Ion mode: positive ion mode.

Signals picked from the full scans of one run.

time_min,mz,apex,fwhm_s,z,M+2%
13.11,108.021,1.3e1,6,-,-
13.11,102.093,9.1e0,4,-,-
13.11,158.971,5.8e1,3,-,-
13.12,165.989,5.9e1,5,-,-
13.12,114.018,1.0e1,3,-,-
13.13,115.965,3.9e1,9,-,-
13.13,112.518,3.5e1,4,-,-
13.13,147.949,9.3e0,5,-,-
13.14,113.967,5.9e1,10,-,-
13.14,241.883,3.9e1,7,-,-
13.14,466.210,5.1e0,5,-,-
13.15,100.508,7.8e1,50,-,-
13.15,144.988,2.4e1,7,-,-
13.15,110.517,9.1e0,10,-,-
13.15,524.486,7.1e0,4,-,-
13.16,108.967,2.1e1,4,-,-
13.16,117.948,1.1e1,4,-,-
13.16,101.013,7.3e0,4,-,-
13.16,109.971,7.1e0,7,-,-
13.16,496.743,4.1e0,5,-,-
13.17,385.301,1.3e1,4,-,-
13.18,154.968,5.9e1,5,-,-
13.18,163.991,1.5e1,4,-,-
13.18,532.454,9.1e0,3,-,-
13.19,125.968,2.5e1,9,-,-
13.19,126.972,1.7e1,4,-,-
13.19,103.961,7.7e0,5,-,-
13.20,140.996,5.4e1,3,-,-
13.20,146.974,1.0e1,4,-,-
13.21,149.990,1.9e1,4,-,-
13.21,507.333,1.7e1,2,-,-
13.21,108.019,1.3e1,5,-,-
13.21,109.520,7.1e0,5,-,-
13.21,606.576,6.1e0,4,-,-
13.21,193.024,4.1e0,4,-,-
13.21,186.976,5.1e1,5,-,-
13.21,578.556,1.0e1,6,-,-
13.21,111.643,6.1e0,4,-,-
13.22,184.989,9.3e1,34,-,-
13.22,128.950,2.4e1,4,-,-
